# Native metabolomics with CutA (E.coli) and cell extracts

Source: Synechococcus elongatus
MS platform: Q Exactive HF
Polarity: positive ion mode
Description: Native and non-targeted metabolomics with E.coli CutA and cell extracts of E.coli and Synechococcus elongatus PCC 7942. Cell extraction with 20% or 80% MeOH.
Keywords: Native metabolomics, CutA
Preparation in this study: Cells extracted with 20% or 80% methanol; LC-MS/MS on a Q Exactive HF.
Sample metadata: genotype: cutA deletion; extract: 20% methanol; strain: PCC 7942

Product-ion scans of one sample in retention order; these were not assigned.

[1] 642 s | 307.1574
Peak m/z   Abundance
=====================
229.001    1000
214.986    506
213.006    348
247.012    330
257.032    262
232.997    247
197.012    213
198.990    187
241.037    142
307.157    131
230.981    125
225.042    124
248.991    114
255.054    112
239.058    108
275.042    58
267.091    57
210.992    50
167.906    34
209.951    34
185.852    32

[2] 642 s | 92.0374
Peak m/z   Abundance
=====================
52.019     1000
89.002     252
59.931     137
66.022     62
65.027     61
81.998     49

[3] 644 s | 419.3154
Peak m/z   Abundance
=====================
71.086     1000
149.023    922
57.071     576
85.102     500
222.046    96
222.025    39
66.988     38

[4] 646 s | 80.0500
Peak m/z   Abundance
=====================
80.050     1000
53.003     594
53.998     106
52.019     37
53.039     23

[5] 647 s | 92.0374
Peak m/z   Abundance
=====================
52.019     1000
89.002     252
59.931     96
90.001     86
65.027     86
85.951     46
60.956     42
53.084     38

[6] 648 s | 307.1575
Peak m/z   Abundance
=====================
229.001    1000
214.986    511
213.006    373
247.012    281
232.997    220
197.011    219
257.033    197
198.991    152
255.054    131
230.980    120
241.039    116
225.043    110
239.058    101
248.992    92
307.157    87
275.043    45
217.001    39
214.964    35
303.343    30
267.089    29
241.061    25
210.993    24
115.924    23
123.116    22
215.009    20

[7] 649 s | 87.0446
Peak m/z   Abundance
=====================
69.071     1000
87.045     939
59.050     374
55.055     272
70.066     41
53.003     38

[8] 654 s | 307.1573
Peak m/z   Abundance
=====================
229.001    1000
214.986    479
213.006    346
247.012    261
232.997    214
257.033    197
197.011    193
198.991    139
241.038    116
239.058    104
255.054    101
225.043    100
248.992    91
307.156    89
230.980    78
275.044    50
267.089    36
231.017    36
217.001    34
283.085    29
223.216    25
210.992    24
212.971    21

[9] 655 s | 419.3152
Peak m/z   Abundance
=====================
71.086     1000
149.023    838
57.071     521
85.102     408
225.228    53
167.034    50
239.298    45
169.875    43
85.914     40
83.914     38
360.233    37
129.024    35
118.108    34

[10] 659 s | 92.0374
Peak m/z   Abundance
=====================
52.019     1000
89.002     235
59.931     104
65.026     101
66.022     67
90.001     63
92.038     51

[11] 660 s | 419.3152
Peak m/z   Abundance
=====================
71.086     1000
149.023    840
85.102     469
57.071     465
221.052    177
303.321    54
102.085    51
144.071    46
112.892    38
89.896     36
86.887     34

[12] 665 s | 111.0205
Peak m/z   Abundance
=====================
70.066     1000
88.005     409
69.071     314
97.010     241
55.055     125
83.061     62
93.070     56
73.080     43

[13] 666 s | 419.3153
Peak m/z   Abundance
=====================
149.023    1000
71.086     941
57.071     484
85.102     402
258.776    60
331.000    52
207.244    49
76.008     47

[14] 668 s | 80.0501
Peak m/z   Abundance
=====================
80.050     1000
53.003     629
53.998     116
53.039     32
55.079     27

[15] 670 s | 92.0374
Peak m/z   Abundance
=====================
52.019     1000
89.002     114
65.027     75
59.931     52

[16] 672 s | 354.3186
Peak m/z   Abundance
=====================
95.016     1000
79.022     739
117.073    595
93.037     558
61.011     472
131.089    469
75.027     305
77.006     240
71.086     238
107.053    210
313.291    139
223.235    133
62.991     130
81.001     96
135.084    95
331.301    93
121.068    92
145.105    81
91.058     79
97.102     61
206.761    59
57.071     57
74.097     57
73.047     51
77.961     48

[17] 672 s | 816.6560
Peak m/z   Abundance
=====================
74.097     1000
590.485    137
57.071     128
303.341    26

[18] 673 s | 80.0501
Peak m/z   Abundance
=====================
80.050     1000
53.003     470
53.998     103
53.039     32

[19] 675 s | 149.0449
Peak m/z   Abundance
=====================
121.029    1000
65.039     356
121.039    183
91.058     164
73.047     156
149.044    120
85.077     112
75.027     68

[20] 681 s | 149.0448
Peak m/z   Abundance
=====================
121.028    1000
91.058     519
65.039     446
122.072    394
80.049     263

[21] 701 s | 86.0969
Peak m/z   Abundance
=====================
86.097     1000
58.066     363
57.071     249
56.050     47
56.965     26
73.982     26

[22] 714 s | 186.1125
Peak m/z   Abundance
=====================
167.055    1000
149.045    256
58.066     212
147.067    43
91.058     43
172.203    37
172.066    36
123.963    34

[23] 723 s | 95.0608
Peak m/z   Abundance
=====================
95.061     1000
54.035     140
68.050     128
78.034     23
68.047     16

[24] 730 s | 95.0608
Peak m/z   Abundance
=====================
95.061     1000
68.050     130
54.035     124
53.998     26
67.055     19

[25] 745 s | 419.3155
Peak m/z   Abundance
=====================
149.023    1000
71.086     985
57.071     675
85.102     474
223.959    107
167.032    63
405.655    63
202.069    54
53.896     47

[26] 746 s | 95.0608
Peak m/z   Abundance
=====================
95.061     1000
54.034     124
68.050     112
53.998     23

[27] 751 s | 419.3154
Peak m/z   Abundance
=====================
149.023    1000
71.086     813
85.102     417
57.071     407
161.045    21
272.854    20

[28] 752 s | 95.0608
Peak m/z   Abundance
=====================
95.061     1000
68.050     129
54.034     100
78.035     16

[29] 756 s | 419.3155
Peak m/z   Abundance
=====================
149.023    1000
71.086     581
57.071     306
85.102     243
62.084     23
53.946     21
56.982     20

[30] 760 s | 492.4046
Peak m/z   Abundance
=====================
74.097     1000
57.071     112
219.186    100
303.336    26
139.955    21

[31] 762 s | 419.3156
Peak m/z   Abundance
=====================
149.023    1000
71.086     494
57.071     251
85.102     212
50.996     37
280.249    36

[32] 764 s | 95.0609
Peak m/z   Abundance
=====================
95.061     1000
68.050     145
54.035     105
53.998     25
78.034     19

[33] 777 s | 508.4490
Peak m/z   Abundance
=====================
98.985     1000
74.097     960
71.086     205
57.071     187
64.977     62
467.103    62
75.928     54

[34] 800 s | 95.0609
Peak m/z   Abundance
=====================
95.061     1000
54.035     166
68.050     144
53.998     62

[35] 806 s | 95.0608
Peak m/z   Abundance
=====================
95.061     1000
54.035     147
68.050     146
53.998     66

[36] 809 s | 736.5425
Peak m/z   Abundance
=====================
74.097     1000
57.071     142
495.265    104
439.203    73
551.328    53
383.141    48
327.078    29
607.392    27

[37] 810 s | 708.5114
Peak m/z   Abundance
=====================
495.265    1000
439.203    684
383.140    529
551.328    503
327.077    302
607.390    254
57.071     182
663.453    60
495.182    45
495.349    45
55.028     44
257.778    23

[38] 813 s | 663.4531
Peak m/z   Abundance
=====================
495.265    1000
439.203    619
383.140    461
327.078    383
551.328    320
57.071     218
607.391    72
55.028     36
251.047    27

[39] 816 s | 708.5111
Peak m/z   Abundance
=====================
495.265    1000
551.327    685
439.203    620
383.140    477
607.391    431
327.078    278
57.071     169
663.449    121
495.191    74
538.968    51
289.852    41
90.942     41

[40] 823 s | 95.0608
Peak m/z   Abundance
=====================
95.061     1000
68.050     160
54.035     111
53.998     66
79.098     19

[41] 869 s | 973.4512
Peak m/z   Abundance
=====================
837.476    1000
583.252    406
581.234    216
329.028    138
270.986    98
345.023    70
148.926    66
93.050     39
299.196    38
288.995    33
301.209    33
232.948    26
198.966    20

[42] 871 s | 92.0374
Peak m/z   Abundance
=====================
89.002     1000
59.931     394
90.001     204
52.019     141
76.933     66
61.928     57
86.942     52
60.931     27
79.997     27
55.042     24

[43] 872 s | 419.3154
Peak m/z   Abundance
=====================
71.086     1000
149.023    830
85.102     466
57.071     464
251.046    119
307.108    81
303.338    66
303.304    48
363.173    42
324.782    39
240.122    32

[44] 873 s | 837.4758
Peak m/z   Abundance
=====================
837.476    1000
583.250    594
581.235    429
329.027    374
270.985    278
223.001    113
288.997    82
299.196    56
202.234    52
173.141    48
62.003     42

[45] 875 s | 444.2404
Peak m/z   Abundance
=====================
74.097     1000
58.066     320
181.144    160
124.087    45
175.939    33
57.070     33

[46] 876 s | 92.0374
Peak m/z   Abundance
=====================
89.002     1000
59.931     374
52.019     237
90.001     208
86.942     63
61.929     59
76.934     54
55.042     24
60.931     24
79.997     22
65.027     21

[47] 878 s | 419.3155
Peak m/z   Abundance
=====================
149.023    1000
71.086     911
57.071     545
85.102     491
251.047    64
80.109     32
155.892    30

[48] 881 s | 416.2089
Peak m/z   Abundance
=====================
74.097     1000
58.066     370
181.145    184
124.086    51
226.180    47
57.070     46
170.978    32
55.061     32
62.012     32
125.946    29

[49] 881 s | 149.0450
Peak m/z   Abundance
=====================
91.058     1000
121.028    721
93.037     669
149.045    530
73.047     522
65.039     288
105.963    281
75.027     275
121.038    199
121.924    112

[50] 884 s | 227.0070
Peak m/z   Abundance
=====================
133.035    1000
151.045    453
227.008    388
147.050    240
165.061    189
103.024    80
170.963    50
196.995    50
215.008    47
149.012    45
115.024    43
212.991    41
188.973    40
121.034    35
156.050    34
90.897     33
163.884    33
132.987    31
134.028    28

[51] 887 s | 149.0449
Peak m/z   Abundance
=====================
91.058     1000
149.045    631
73.047     541
121.028    525
93.037     479
75.027     218
105.963    202
65.039     155
